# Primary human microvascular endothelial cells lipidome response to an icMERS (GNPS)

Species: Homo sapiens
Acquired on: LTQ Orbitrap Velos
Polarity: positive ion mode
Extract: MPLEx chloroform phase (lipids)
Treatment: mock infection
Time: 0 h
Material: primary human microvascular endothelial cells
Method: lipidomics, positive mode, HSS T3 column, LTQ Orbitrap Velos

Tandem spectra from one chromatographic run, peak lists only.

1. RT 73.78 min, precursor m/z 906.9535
551.6253=48;577.5997=93;578.6964=31;579.6817=137;604.6833=49;605.6264=999;606.6642=87;607.6166=406;633.7356=225;635.6732=98;661.7473=37;663.7256=25;799.9870=27;818.9661=38;824.0410=26;835.9864=26;842.0599=69;854.0558=69;856.1853=23;857.8887=23;872.0602=82;888.9847=180;890.0475=134

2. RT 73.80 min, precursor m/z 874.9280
575.5097=31;577.5428=23;601.5269=25;801.0428=42;821.9239=131;838.9813=48;839.9621=999;857.0156=117;857.9691=285

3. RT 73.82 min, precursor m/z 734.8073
97.1009=41;111.1167=30;124.9990=48;184.0728=999;300.3264=37;338.3773=70;354.3719=65;356.3873=211;580.5983=23;688.7710=38;734.7968=181

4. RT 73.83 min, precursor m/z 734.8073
184.0729=82;580.7879=29;610.7603=21;688.8647=75;716.3382=33;717.2088=203;717.9007=999

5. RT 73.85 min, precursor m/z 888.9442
241.2421=28;255.2030=37;269.2292=47;283.1406=41;297.2080=40;311.2985=38;325.3580=42;353.2128=47;367.1664=38;395.3763=36;409.4682=45;423.4970=37;451.5327=28;465.5637=28;479.4264=36;493.5213=46;535.5168=38;548.5786=31;563.7958=28;577.6613=35;589.6474=28;591.6954=29;603.7951=29;604.6819=67;605.6569=34;745.9019=39;815.1583=28;816.0579=29;828.8672=32;836.1282=46;853.0201=98;854.0045=517;869.9845=35;870.9938=563;871.9489=999;872.6079=31

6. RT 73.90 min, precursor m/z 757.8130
165.1418=26;193.2256=61;207.2597=23;281.2352=32;309.2887=30;323.3836=48;337.3860=41;365.4295=37;379.4492=50;393.4398=46;407.4533=57;421.4996=45;449.4522=58;477.5591=98;503.0305=21;505.5626=81;519.6196=77;533.6964=72;547.6589=90;561.6646=86;575.6658=83;589.7318=96;603.7524=104;617.7134=56;631.7439=89;645.8962=63;655.8998=44;659.7894=58;669.8525=46;673.8306=82;687.7775=92;699.9115=22;701.8500=57;731.0566=28;739.8583=999;740.9164=35

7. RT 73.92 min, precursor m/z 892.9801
591.4999=24;837.7619=62;839.9465=33;856.9833=111;858.0004=148;875.0125=999;875.9860=90

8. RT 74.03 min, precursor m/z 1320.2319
348.2891=53;571.5469=54;641.8009=61;644.7564=63;667.7358=59;694.2301=112;694.8909=342;695.7018=153;696.8628=53;708.9938=74;715.8726=98;720.5660=62;737.8111=82;766.8251=87;795.9222=70;862.9674=61;988.2221=66;990.0468=54;1018.2175=77;1083.3059=134;1092.3297=81;1108.3958=61;1145.4307=55;1148.4208=93;1160.2489=68;1232.1421=98;1256.5476=79;1260.4008=163;1261.6990=59;1262.5747=131;1274.5383=178;1284.5137=309;1285.4133=92;1288.4792=67;1302.3970=999;1303.6837=199

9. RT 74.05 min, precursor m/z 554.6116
243.9688=13;283.3184=28;284.3254=19;296.3304=56;297.3336=83;298.3364=27;312.9995=13;339.3807=16;342.9685=12;353.3951=13;356.3880=162;357.3907=575;358.3939=468;366.4539=14;514.2092=13;535.5986=86;536.5994=21;554.6130=999

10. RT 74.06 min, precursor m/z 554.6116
358.3889=999

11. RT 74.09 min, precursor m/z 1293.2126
570.8664=47;630.8654=56;638.6961=166;666.6701=569;680.7153=183;694.7856=99;695.6423=60;869.2742=67;930.8750=48;934.0506=49;1039.6758=226;1042.0665=476;1059.8488=82;1064.2565=56;1082.0490=134;1083.9282=65;1099.8945=55;1107.4674=61;1120.3766=48;1125.9827=46;1131.8020=65;1134.1460=58;1137.1106=81;1163.3009=64;1165.3916=96;1227.4625=56;1231.6323=73;1237.5107=166;1245.3409=50;1247.5598=70;1257.4822=98;1258.0931=103;1263.9330=124;1274.1962=60;1275.4550=999;1276.2029=107

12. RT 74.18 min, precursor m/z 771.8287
207.2612=39;267.1518=33;281.2831=41;309.3800=52;323.3292=56;337.4178=61;351.3929=60;365.4323=53;379.4606=54;407.4698=60;435.4935=75;449.5002=62;463.5284=58;477.5427=87;491.5609=86;505.5406=74;533.6321=68;547.5968=91;561.7324=69;575.6330=69;589.6926=62;603.7230=75;617.6592=64;630.7109=29;631.7563=84;645.7446=83;659.7715=79;669.9008=34;673.8766=78;687.8857=101;697.8460=29;701.8180=68;713.9910=40;715.9146=125;744.9751=34;753.9161=999

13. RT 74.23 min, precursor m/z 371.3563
121.1384=158;135.1462=254;136.1211=452;147.0889=530;148.0847=346;150.1103=220;162.1715=585;163.1973=294;176.1777=262;191.1930=299;203.1948=255;204.1601=486;205.2095=313;215.1790=161;216.2394=334;217.2183=304;218.2195=235;221.1537=185;234.2386=584;235.2161=548;245.2298=731;246.2366=191;247.2812=147;248.3079=181;258.2961=418;259.2490=999;268.2967=218;287.2525=255;288.3095=622;289.3005=652;301.3403=210;315.3058=294;353.3315=362;354.2375=240;355.1268=990

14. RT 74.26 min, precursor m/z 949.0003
535.5848=45;537.6370=34;549.5654=263;551.5973=110;563.5804=270;565.6187=91;577.5959=232;579.6074=38;591.6272=68;593.7549=27;605.6943=44;619.7084=43;621.7624=32;633.7222=40;635.7241=47;647.6783=650;648.7570=43;649.7253=865;661.7300=203;663.8099=282;675.7349=784;676.5833=25;677.7512=999;689.7719=260;691.8075=73;703.7584=150;705.8109=38;866.1588=39;878.0709=43;884.0652=47;896.0823=64;898.1604=28;914.2048=92;930.0963=35;931.1456=117;932.0894=159

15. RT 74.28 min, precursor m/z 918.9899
591.5458=28;594.7382=105;595.7687=45;617.8536=34;619.7123=53;645.6579=93;650.8275=78;651.8776=31;845.1033=33;856.1824=29;857.9771=30;866.1118=176;884.0287=999;884.6619=23;900.4028=40;901.1683=203;902.0750=787

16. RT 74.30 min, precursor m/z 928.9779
629.7498=20;786.1339=32;869.1810=22;871.1196=23;873.0667=105;876.1653=32;883.0937=31;893.0638=45;894.1179=162;911.1041=444;912.0952=999

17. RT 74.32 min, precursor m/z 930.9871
255.0847=25;283.3317=30;297.3122=31;311.3234=21;325.1071=44;339.3244=31;353.3531=30;367.3997=35;381.3496=29;395.4174=21;409.4435=25;423.4511=22;521.5990=25;535.6002=22;575.6127=34;603.6898=82;629.6460=27;631.6063=145;633.6772=46;646.6995=31;659.7639=39;689.8024=23;857.0886=22;871.1727=23;875.0576=24;878.0694=70;895.0524=112;896.0212=423;896.9759=21;913.0555=526;913.9841=999

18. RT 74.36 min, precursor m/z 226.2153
57.0668=50;58.0590=263;128.1431=23;138.1384=176;152.1987=222;155.1998=214;166.1935=348;167.1159=78;169.1939=695;180.2329=569;184.0450=59;193.2041=288;195.1185=58;198.1265=35;208.2158=999;209.2154=659

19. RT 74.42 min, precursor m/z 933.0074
577.6056=70;603.6489=21;605.6073=175;631.6610=53;633.6291=149;659.7562=59;687.7802=33;853.9520=21;857.4584=32;858.0945=61;870.0578=21;872.0192=26;880.1017=242;897.1235=54;898.0392=815;914.4160=79;915.1719=391;916.1024=999

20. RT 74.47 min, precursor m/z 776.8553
97.1005=11;111.1166=7;184.0728=24;216.2313=15;244.2634=7;254.2830=11;268.2990=33;272.2941=147;282.3148=30;296.3302=72;300.3251=307;301.3275=8;328.3563=11;338.3767=9;354.3713=10;356.3878=47;758.8468=40;776.8559=999

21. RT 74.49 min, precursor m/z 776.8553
272.2807=89;282.3535=27;296.3235=29;300.3113=207;301.3152=27;356.4128=76;730.9839=31;758.9818=314;759.8969=999

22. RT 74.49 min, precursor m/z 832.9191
124.9995=5;184.0730=182;300.3252=7;520.5800=28;534.5953=7;548.6142=6;562.6271=5;576.6432=40;590.6586=25;814.9098=43;815.9162=7;832.9183=999

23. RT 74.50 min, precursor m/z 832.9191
184.0508=138;328.3695=34;342.3511=56;370.3788=50;520.7015=52;576.7592=93;590.8041=40;797.9921=53;815.0429=478;815.9871=999

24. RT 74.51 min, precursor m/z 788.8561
97.1009=22;109.1007=38;111.1166=25;123.1162=52;184.0728=999;185.0761=29;770.8173=83;771.8293=32;788.8499=661

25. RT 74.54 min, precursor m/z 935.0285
633.6532=22;635.7398=20;661.6642=27;879.8904=37;882.0453=37;899.1348=109;900.0280=155;916.1581=69;917.0773=999;918.0970=123

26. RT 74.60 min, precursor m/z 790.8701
300.3365=50;356.3793=56;426.4705=33;552.6786=42;592.7260=206;605.6276=367;649.7402=22;771.9026=52;772.9838=344;773.8951=999;774.5560=26

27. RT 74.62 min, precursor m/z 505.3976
123.1218=53;174.1235=89;193.2148=73;196.1643=25;224.2338=36;251.1877=60;253.2082=61;281.2651=123;291.1630=48;295.3020=36;299.2562=31;309.2301=89;321.3435=36;337.3894=28;339.3391=35;347.1995=42;359.0866=26;360.0128=40;364.0973=33;393.4608=77;419.3178=37;421.2109=32;429.8560=28;431.1818=71;432.5049=38;445.2072=149;447.3367=122;449.5072=33;450.9314=65;462.4096=105;463.5620=30;477.3171=29;487.4672=999;488.5046=148;489.2569=62;496.8641=172

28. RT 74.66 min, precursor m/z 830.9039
812.9183=392;813.9694=999

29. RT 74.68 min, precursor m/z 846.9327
534.5963=39;535.5994=17;562.6274=5;590.6584=74;591.6624=33;594.6543=6;828.9255=39;829.9276=23;830.9316=6;846.9343=999

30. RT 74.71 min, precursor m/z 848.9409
534.7668=84;535.7985=138;590.7971=135;591.8360=311;830.1524=999

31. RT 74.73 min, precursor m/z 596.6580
356.4688=349;357.4729=999;358.4375=652

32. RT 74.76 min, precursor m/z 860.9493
183.2376=27;197.2247=24;300.2758=20;370.4136=50;843.1167=403;844.0519=999

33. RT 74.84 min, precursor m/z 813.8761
184.0711=88;323.3561=37;337.3274=37;351.4066=45;365.4492=38;393.4848=53;421.4484=54;435.4948=47;449.4290=44;463.4590=80;477.5543=62;491.5033=43;516.5681=39;519.6138=64;533.5617=51;547.5875=47;561.6920=64;575.6477=46;589.7011=43;603.7152=54;617.6276=50;631.7758=73;645.7124=53;659.7535=52;673.7892=58;687.8405=57;701.9362=38;715.7996=72;729.8277=78;739.8141=36;743.8239=86;757.7751=116;771.8597=44;786.8771=44;795.8879=999;796.9426=39

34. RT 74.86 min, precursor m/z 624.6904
300.3252=619;301.3284=999;302.3316=449;328.3557=39;329.3592=67;330.3614=28;338.3771=262;339.3805=587;340.3837=300;494.5541=48;535.5958=32;536.6014=131

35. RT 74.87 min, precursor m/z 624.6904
301.3665=999;302.3419=463;338.4199=33

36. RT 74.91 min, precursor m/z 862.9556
372.4465=23;563.5767=29;591.5234=27;843.9555=94;845.1339=357;845.9790=999

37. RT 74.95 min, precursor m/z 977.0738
563.6838=28;577.5652=27;591.8440=24;592.7793=26;677.9100=57;689.8105=31;691.7554=53;703.6650=42;705.8160=86;922.0758=70;928.1807=27;941.1400=49;942.1725=71;959.1785=999;960.1102=58

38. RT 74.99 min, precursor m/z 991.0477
551.5720=29;577.5363=551;579.5801=431;591.6453=24;605.5491=663;607.7013=44;633.7354=28;661.7069=70;663.6749=166;689.6815=999;690.7081=27;691.7231=910;703.7034=25;705.7762=33;717.7260=725;719.8221=55;731.7838=21;745.7405=40;926.0848=30;938.0863=23;973.1443=59;973.9631=176

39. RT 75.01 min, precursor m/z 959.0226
885.2101=22;906.0490=150;924.0587=999;941.1580=97;942.0776=289

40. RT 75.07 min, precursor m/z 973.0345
338.7623=43;340.3766=49;384.4493=31;407.4014=31;576.8243=36;590.5500=38;605.5216=30;632.8392=68;646.8440=33;650.9253=96;664.9178=293;688.9144=33;701.8044=38;703.7510=37;704.8552=69;772.8206=36;833.0189=31;850.0845=36;857.1536=34;860.1986=86;897.7236=35;910.1133=36;913.1663=34;915.1674=39;917.2163=87;919.2687=55;920.1537=74;927.2585=51;929.4567=30;931.3523=76;937.1475=140;938.1813=608;940.1829=29;941.2234=68;955.1575=999;956.1831=583
